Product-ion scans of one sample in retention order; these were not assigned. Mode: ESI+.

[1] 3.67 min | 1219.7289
339.365=2 435.182=2 553.312=2 556.325=2 557.330=68 558.331=29 559.337=7 560.376=2 613.154=2 621.325=100 622.329=51 623.329=17 624.326=4 625.349=3 756.223=2 853.338=2 926.428=2

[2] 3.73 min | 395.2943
138.038=5 159.123=5 175.145=6 185.983=6 202.161=5 215.160=5 245.108=5 249.138=5 255.093=6 257.195=9 263.113=5 269.104=8 282.237=6 299.205=9 303.215=6 309.167=5 317.158=5 327.182=5 327.863=6 349.170=17 354.257=6 355.185=8 357.210=7 358.199=7 368.187=8 379.245=6 385.186=6 393.260=100

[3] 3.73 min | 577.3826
96.045=8 123.890=10 226.946=6 227.975=6 232.921=7 251.102=6 252.122=7 253.223=6 265.179=10 289.179=8 303.201=7 310.245=9 311.253=7 333.202=100 334.207=27 335.215=13 340.704=7 377.728=7 389.728=7 402.199=6 409.118=8 419.231=10 421.697=6 534.302=6 557.407=6 573.317=6 574.371=6 575.432=10

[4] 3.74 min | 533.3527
136.130=49 168.098=49 195.140=52 209.183=47 209.986=47 229.161=54 237.081=56 247.138=47 265.170=100 283.172=45 289.186=60 328.108=49 350.107=58 362.224=46 375.190=46 376.178=48 378.688=48 379.691=57 407.135=49 411.248=83 417.286=52 437.138=47 485.289=50 497.252=49 497.345=46 517.411=52 530.415=46 531.267=75

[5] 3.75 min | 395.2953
97.068=14 153.082=13 171.045=17 181.795=16 201.088=15 228.108=15 229.152=13 249.073=13 250.151=13 268.220=14 273.158=14 294.900=17 294.938=14 319.167=13 320.051=16 325.766=14 332.268=13 333.146=15 333.205=18 351.181=19 352.689=17 353.228=13 355.179=19 367.179=23 370.185=21 375.203=13 392.038=15 393.258=100

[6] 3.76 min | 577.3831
80.087=13 144.850=10 179.111=12 191.077=11 196.134=11 253.128=10 266.182=11 275.206=13 279.185=10 291.169=11 292.162=11 298.228=10 333.199=100 334.205=25 335.214=31 336.222=13 344.677=13 367.177=10 370.230=13 377.195=17 391.235=10 419.247=11 458.670=11 479.214=12 524.325=10 542.305=11 574.973=13 575.386=14

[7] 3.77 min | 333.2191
117.066=23 131.084=31 133.101=19 135.122=21 147.115=37 163.063=19 186.147=33 221.118=21 235.134=24 235.172=20 258.016=18 275.199=100 276.198=23 279.777=17 282.208=27 288.246=18 313.173=27 314.263=18 315.190=25 317.204=24 328.282=22 331.152=49 331.187=37

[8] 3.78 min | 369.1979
133.102=10 145.100=9 158.799=6 162.167=5 164.993=6 217.069=5 220.933=5 221.114=29 222.118=8 225.076=5 238.108=7 254.130=5 262.150=5 269.106=6 269.134=6 275.202=11 289.181=7 293.214=13 325.174=5 332.197=5 333.205=100 334.207=20 335.217=9 349.164=7 352.288=11 354.207=7 367.182=6 367.284=8

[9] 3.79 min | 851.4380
161.024=6 179.076=6 207.067=6 246.166=7 302.101=6 313.117=6 370.158=6 378.290=7 433.742=6 434.224=6 434.262=6 437.193=100 438.067=7 438.113=6 438.196=41 439.203=15 440.218=6 441.271=6 539.324=9 547.277=6 581.017=7 595.625=8 629.313=6 672.881=6 679.848=6 818.591=6 848.502=6 849.229=6

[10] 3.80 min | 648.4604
233.104=9 271.139=8 288.919=7 317.269=8 333.197=23 334.206=8 335.219=83 336.216=100 337.216=25 352.185=9 358.191=8 363.267=8 377.195=9 378.195=8 392.771=9 395.272=7 437.188=8 459.190=7 472.318=8 535.288=7 540.671=7 590.447=8 601.223=8 604.403=19 605.398=8 645.381=11 646.391=9 646.467=9

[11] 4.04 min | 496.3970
86.093=8 109.065=8 137.128=9 171.115=9 185.123=10 211.143=16 225.025=9 232.066=9 238.105=8 254.242=9 282.240=24 304.666=12 313.117=8 318.134=10 337.253=9 341.182=9 342.193=9 358.243=10 365.277=32 366.283=19 379.172=10 452.347=17 453.179=9 453.345=14 464.332=9 478.359=100 479.365=36 493.285=9

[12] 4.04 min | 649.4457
154.046=17 158.107=17 213.096=17 254.241=23 264.080=19 273.099=16 302.173=18 303.209=18 317.253=33 335.216=96 336.217=39 359.242=18 361.248=23 365.271=17 379.198=16 423.274=55 436.314=24 455.143=17 472.351=16 474.327=79 476.323=21 517.629=18 518.355=100 519.355=30 520.373=27 605.378=18 605.418=18 647.372=24

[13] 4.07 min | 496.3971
100.112=17 137.126=8 211.146=15 266.073=7 282.241=32 283.240=21 292.128=8 296.226=8 333.195=14 333.706=8 337.103=8 339.264=7 341.186=7 365.281=42 366.283=16 376.326=7 378.177=7 383.294=12 400.680=7 409.149=9 452.344=28 452.394=7 453.351=13 478.360=100 479.366=36 480.361=9 486.250=7 491.311=7

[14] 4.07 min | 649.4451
211.144=27 282.242=20 289.152=29 297.133=15 304.222=26 305.223=15 321.246=22 335.222=19 336.223=16 361.272=12 374.272=14 377.219=16 377.274=15 400.876=12 423.286=18 430.341=13 472.347=17 474.330=100 474.837=11 475.328=21 496.814=12 518.356=96 519.358=42 581.347=13 604.397=23 607.432=14 609.300=15 627.325=10

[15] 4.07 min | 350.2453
117.063=14 136.970=14 170.009=14 170.034=14 180.060=15 181.066=18 185.951=14 187.185=15 193.155=17 208.151=14 215.097=14 221.084=17 231.139=16 239.166=15 242.145=25 275.208=17 287.174=16 288.260=17 299.188=14 311.218=16 317.216=14 333.192=100 333.248=16 333.695=14 342.209=16 342.692=14 347.172=15 348.167=21

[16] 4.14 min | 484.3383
123.116=4 170.009=4 186.201=4 196.104=5 219.089=4 223.128=4 254.149=4 255.027=4 267.237=4 288.177=4 295.989=4 297.183=17 297.675=6 305.181=8 311.177=6 332.699=4 333.190=100 333.694=26 334.195=12 334.695=4 335.191=6 337.216=6 342.197=5 342.692=8 355.227=4 424.174=4 481.706=4 482.318=4

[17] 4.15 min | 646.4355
282.241=18 321.249=7 323.193=6 333.193=6 335.220=4 341.178=5 341.201=6 343.129=8 344.126=5 347.217=15 361.249=5 365.279=4 377.275=4 405.267=7 423.280=11 432.319=6 474.330=84 475.333=16 478.367=5 479.376=4 496.376=4 500.359=5 518.356=100 519.358=31 577.382=4 605.387=4 621.349=7 644.440=5

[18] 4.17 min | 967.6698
167.111=11 263.169=13 277.233=12 289.113=14 365.174=11 473.789=11 587.256=10 603.337=12 607.380=25 621.354=100 622.360=24 623.350=11 627.366=20 639.368=32 640.362=17 649.411=17 650.425=23 651.418=13 665.383=80 666.389=16 667.376=14 667.395=22 669.363=11 671.127=15 671.396=64 672.403=35 683.387=15 685.362=15

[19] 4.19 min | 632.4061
100.110=20 284.248=21 297.181=45 297.679=11 311.179=17 325.234=48 326.236=37 327.239=13 333.193=100 333.691=41 335.213=11 341.207=16 342.183=11 366.284=18 453.346=14 454.289=33 456.282=11 456.315=15 472.302=16 478.351=14 479.368=15 480.372=21 484.313=95 484.816=43 485.321=21 485.836=12 498.379=27 588.404=32

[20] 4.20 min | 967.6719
289.111=9 329.203=11 347.214=10 365.163=16 519.371=11 577.361=15 603.335=9 621.353=73 622.360=40 623.350=11 627.358=9 629.408=24 632.427=10 639.349=20 643.445=9 649.420=22 651.416=13 663.405=9 663.453=10 665.380=100 666.386=45 667.390=16 668.413=10 671.395=59 672.401=13 673.319=9 683.390=46 684.401=13

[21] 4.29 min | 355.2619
100.109=11 141.088=10 170.012=12 176.171=11 193.166=10 202.085=10 213.017=10 254.120=10 259.168=12 272.816=12 275.168=10 291.193=15 297.180=10 311.168=17 322.242=14 325.166=10 333.135=9 333.193=97 333.693=100 333.811=10 334.191=24 334.258=11 337.180=11 342.196=18 342.689=12 343.192=20 346.219=11 353.208=10

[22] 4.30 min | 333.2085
110.036=26 117.087=26 148.102=28 211.127=26 219.066=28 241.155=26 241.180=48 246.178=47 274.177=44 281.243=30 289.223=27 292.191=30 297.181=61 297.680=25 298.187=26 298.985=26 301.211=27 302.173=28 304.145=26 311.177=43 311.673=33 313.191=35 315.189=34 326.157=27 326.191=26 331.186=38 331.225=34 331.313=100

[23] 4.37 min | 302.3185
95.082=15 109.103=17 132.087=7 133.096=9 150.090=7 162.978=8 163.801=9 180.180=7 203.145=7 217.118=7 228.992=10 231.139=7 236.195=8 254.281=10 266.187=8 266.285=15 268.292=7 271.132=9 272.077=9 276.162=7 276.964=8 282.278=36 284.292=100 285.293=32 286.225=8 299.680=9 300.156=13 300.208=14

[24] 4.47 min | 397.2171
105.068=47 148.042=29 160.978=26 182.079=30 189.135=25 221.072=25 282.249=27 291.156=27 309.174=61 310.211=26 313.223=30 317.210=100 318.024=28 321.238=27 327.186=35 330.214=34 341.675=31 349.214=29 356.227=28 357.152=37 361.225=27 362.160=34 362.187=28 371.231=27 375.168=29 386.717=28 395.210=39 395.294=38

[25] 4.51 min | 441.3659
114.127=65 136.058=45 186.074=65 225.187=43 227.153=40 274.117=41 275.090=47 282.146=39 283.083=39 298.109=41 300.695=39 327.191=41 329.216=87 385.052=47 386.228=52 388.151=39 399.145=39 399.300=100 400.305=56 402.168=40 407.230=71 412.197=39 419.165=40 425.229=53 426.331=42 439.270=55 439.355=64 439.384=96

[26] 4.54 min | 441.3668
87.122=26 105.072=28 114.129=22 127.072=20 128.065=19 147.048=21 159.117=20 184.055=30 265.000=21 278.231=20 280.138=27 281.167=20 315.132=22 329.223=49 330.225=25 333.365=20 341.198=24 342.202=20 354.242=20 357.140=24 376.021=21 399.299=100 400.302=50 408.236=22 420.154=20 422.162=20 439.237=26 439.752=21

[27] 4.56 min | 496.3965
121.099=7 163.058=7 234.208=8 251.182=8 282.243=14 299.161=7 325.206=8 332.225=7 333.186=7 342.220=7 353.705=9 357.682=9 365.276=26 366.290=15 372.724=8 375.226=7 387.692=8 419.086=8 421.976=8 423.736=7 452.344=18 453.359=8 466.714=7 478.255=13 478.366=100 479.365=31 480.368=8 482.562=8

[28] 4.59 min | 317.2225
109.104=17 121.097=15 133.061=14 148.115=14 178.105=14 179.144=21 199.114=14 218.908=16 223.122=17 236.254=15 239.166=15 253.049=16 255.207=17 256.060=14 266.158=16 267.859=14 270.235=16 277.214=22 278.311=16 279.228=16 285.169=15 297.297=37 299.197=100 300.202=20 301.095=16 301.210=15 312.695=14 315.222=19

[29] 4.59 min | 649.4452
49.043=27 147.976=28 163.129=29 170.922=25 212.150=26 226.958=29 241.143=29 249.120=25 253.233=25 267.110=31 305.226=32 318.206=25 318.255=31 333.176=40 357.146=97 363.222=31 375.214=40 378.274=29 390.279=29 395.296=28 407.197=25 440.975=36 474.330=53 518.353=100 519.357=36 568.805=27 587.772=28 621.423=29

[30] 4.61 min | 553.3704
109.101=51 112.111=56 188.151=50 190.154=51 226.059=54 226.862=61 247.120=55 255.153=100 256.163=89 261.187=68 300.118=60 303.146=52 306.109=64 313.272=54 339.194=87 350.234=76 379.273=51 381.156=62 419.962=69 468.263=51 475.267=64 498.208=53 511.269=51 513.386=55 534.249=54 535.417=56 535.477=56 551.849=51

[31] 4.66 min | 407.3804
74.061=29 105.068=31 155.064=39 156.027=24 253.129=26 263.089=26 274.130=24 278.244=29 287.135=32 295.247=28 316.716=23 321.170=25 325.236=44 335.115=29 339.193=41 340.180=27 341.209=39 345.707=38 355.221=27 365.314=100 369.213=29 369.664=27 371.193=26 373.739=47 375.199=28 376.735=24 391.178=24 405.220=40

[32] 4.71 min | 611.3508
44.961=51 135.066=64 261.191=52 311.988=48 321.202=50 335.384=48 360.001=46 389.949=46 435.214=94 437.022=62 444.699=56 464.219=52 464.747=54 474.317=50 476.352=54 481.046=54 496.374=88 509.257=100 529.323=51 539.288=51 546.257=50 559.275=46 564.405=52 568.188=57 575.832=47 596.313=53 608.404=50 609.369=79

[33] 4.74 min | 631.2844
100.108=68 128.151=63 159.092=74 191.152=60 211.114=51 255.176=68 273.185=62 321.235=58 336.286=54 342.092=52 363.203=56 405.176=51 407.362=54 436.316=50 461.223=54 504.935=52 509.252=100 510.258=50 519.766=52 522.260=52 523.224=57 537.247=83 551.107=69 553.263=54 581.243=54 616.359=52 627.841=52 629.411=61

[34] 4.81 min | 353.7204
123.114=51 140.081=45 145.105=48 167.119=45 169.028=45 182.061=43 231.109=44 232.090=43 240.106=43 247.142=44 252.230=49 275.044=50 278.178=44 280.817=45 288.919=59 310.191=46 312.188=43 313.180=100 314.184=68 316.179=55 317.150=53 331.134=54 331.193=89 333.185=54 333.706=43 334.238=50 342.110=49 351.230=66

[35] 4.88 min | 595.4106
280.050=65 289.136=48 306.943=47 319.182=64 319.222=48 320.182=61 320.254=49 329.076=51 337.199=47 353.710=53 357.145=57 397.671=64 403.091=49 420.167=58 423.720=57 442.080=55 496.695=51 496.779=48 499.698=48 508.569=59 515.238=49 525.439=48 533.381=100 534.390=60 569.598=51 570.116=57 590.719=53 592.396=53

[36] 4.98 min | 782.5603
100.112=9 101.118=9 231.106=8 282.245=50 283.242=25 315.188=9 339.259=17 347.120=10 354.179=10 365.282=52 365.421=9 366.273=13 399.351=10 440.871=8 447.713=9 453.248=9 455.254=8 478.360=41 479.367=17 489.253=9 496.369=100 497.376=26 498.383=10 551.700=10 560.357=9 601.346=10 678.737=9 759.435=10

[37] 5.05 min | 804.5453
188.941=22 207.967=20 282.235=26 319.254=23 332.715=26 337.714=25 345.705=32 373.759=25 374.272=21 378.268=20 382.113=27 390.043=25 409.937=22 518.361=26 581.127=24 599.230=21 607.251=23 674.447=25 678.359=21 680.279=28 686.486=33 714.477=21 730.511=100 731.507=44 760.467=28 760.495=40 761.488=23 802.505=22

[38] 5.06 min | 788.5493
157.038=34 174.086=38 180.084=36 244.116=42 249.114=35 272.133=41 276.220=38 283.239=49 284.254=60 298.119=33 307.166=35 345.705=38 366.292=64 367.296=63 479.368=38 482.165=34 497.374=100 497.596=34 498.378=96 527.293=45 528.157=41 627.347=38 655.394=44 703.433=41 744.491=51 746.476=34 785.807=38 786.482=45

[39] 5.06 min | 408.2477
173.975=17 183.059=15 234.062=17 288.175=17 297.961=17 310.684=29 311.187=16 318.053=15 323.131=15 323.699=19 324.306=16 332.127=17 332.708=31 333.267=21 340.191=16 344.160=17 345.707=100 345.794=15 346.214=15 351.092=16 351.125=30 367.159=16 373.741=40 374.240=24 393.246=16 401.725=26 406.330=21 408.249=23

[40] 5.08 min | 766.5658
155.141=8 211.156=8 254.246=14 282.242=84 283.242=12 284.247=10 303.133=9 325.881=7 352.017=9 356.246=8 365.279=44 378.263=8 438.276=8 452.350=18 458.756=8 478.362=46 479.366=10 496.372=100 496.751=7 497.375=58 498.382=14 554.574=8 576.038=9 582.524=9 593.693=8 633.324=8 634.331=7 752.311=9

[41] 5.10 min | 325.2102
95.082=57 100.112=72 105.072=67 115.098=68 116.071=68 142.031=61 142.092=58 154.017=59 170.101=58 222.825=67 234.032=100 241.162=58 256.086=72 259.133=57 264.246=62 269.147=68 270.174=62 278.241=59 279.252=57 285.270=74 287.304=65 290.158=65 293.184=67 303.679=58 305.087=67 307.187=70 310.135=57 313.114=58

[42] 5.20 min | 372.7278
94.002=8 98.976=9 106.068=8 143.997=8 179.148=12 232.069=8 242.139=8 259.168=8 283.116=10 297.081=8 302.166=9 311.232=7 311.696=8 316.160=9 317.184=9 324.700=8 325.191=10 326.672=8 337.215=8 353.714=13 354.198=100 354.698=69 355.195=8 355.705=16 363.203=36 363.702=13 364.117=8 364.201=9

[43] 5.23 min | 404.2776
69.957=29 105.064=28 111.091=39 115.940=28 139.083=29 192.130=28 217.054=38 255.137=29 280.223=28 296.132=29 309.017=32 316.709=29 317.198=28 320.292=42 322.152=31 323.335=28 323.685=38 325.190=32 337.721=28 354.189=62 354.696=46 357.705=29 362.327=35 363.199=57 367.246=35 376.221=29 376.283=38 402.743=100

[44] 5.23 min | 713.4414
185.780=33 201.003=40 249.054=34 265.129=29 278.141=28 282.243=43 283.283=31 293.143=28 344.219=38 354.149=29 372.151=30 412.293=30 431.200=27 486.773=29 566.344=30 577.199=39 613.401=45 614.400=28 624.976=27 635.381=41 653.385=100 654.398=38 655.388=41 658.747=31 673.464=30 681.400=30 693.397=38 698.395=31

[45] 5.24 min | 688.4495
151.038=3 254.238=3 282.241=16 283.243=4 304.221=5 324.227=3 365.278=17 456.354=12 457.365=5 465.288=7 466.291=3 472.353=6 478.365=10 479.362=3 500.345=26 501.346=5 538.380=7 539.399=4 560.365=100 561.369=27 562.367=3 578.368=5 581.851=3 603.408=3 631.397=10 632.404=3 675.211=3 685.422=3

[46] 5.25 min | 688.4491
100.111=3 254.244=6 282.241=24 304.225=10 305.224=3 365.278=9 366.282=4 379.303=3 387.263=5 400.287=4 419.286=6 456.357=17 457.357=5 465.288=8 472.353=3 478.361=19 479.371=6 500.344=33 501.348=6 518.363=3 538.378=8 539.391=6 560.366=100 561.369=36 562.373=8 578.376=6 631.401=14 632.410=3

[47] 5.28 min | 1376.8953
142.099=6 426.443=7 460.320=8 475.509=7 478.355=16 508.203=7 516.230=6 527.323=6 609.277=7 691.427=16 693.453=6 694.407=9 707.237=6 707.386=35 707.893=9 708.389=30 709.395=8 710.947=8 713.403=100 714.404=26 715.405=11 725.395=6 736.437=8 804.505=11 805.504=7 888.223=7 1061.068=6 1088.816=8

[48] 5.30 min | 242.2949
104.057=79 116.965=67 127.110=81 127.146=75 145.157=95 157.073=93 159.070=61 162.966=75 166.076=79 170.078=79 172.997=67 187.144=89 191.033=100 192.111=93 195.168=72 207.875=72 209.186=63 212.112=100 220.085=65 224.124=81 227.090=82

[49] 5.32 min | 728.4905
277.163=24 301.185=32 306.162=24 319.215=23 346.173=42 354.711=21 377.183=21 377.276=30 384.107=23 395.197=22 417.946=21 479.912=27 498.035=23 539.334=30 575.436=28 587.382=81 588.380=35 631.398=81 632.400=100 633.422=25 667.835=24 684.431=86 685.427=25 686.431=35 707.386=36 711.438=29 725.396=48 726.422=23

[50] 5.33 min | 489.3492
105.069=38 151.028=44 171.033=30 218.120=38 230.973=34 232.105=32 233.077=53 250.065=84 262.250=33 265.181=31 279.191=30 309.686=30 324.191=35 346.205=31 347.183=30 354.696=32 355.198=31 362.180=100 382.190=34 384.157=34 393.279=42 410.476=49 424.202=33 442.186=34 448.872=34 456.215=34 471.348=36 487.297=39

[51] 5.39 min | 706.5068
100.112=17 195.104=9 211.143=30 213.128=10 254.247=17 255.099=9 282.241=65 301.174=9 324.205=9 339.259=19 351.181=9 365.281=49 366.274=9 402.235=10 423.247=10 452.344=22 471.270=10 478.363=86 479.367=50 480.362=10 480.409=9 484.422=10 496.373=100 497.374=48 498.377=10 507.558=9 555.553=9 657.883=10

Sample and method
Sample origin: Cyanobacteria
Instrument: maXis
Preparation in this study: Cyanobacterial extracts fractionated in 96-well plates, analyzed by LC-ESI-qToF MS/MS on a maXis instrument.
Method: LC-ESI-qToF MS/MS, maXis
Study: Cyanobacteria
Repository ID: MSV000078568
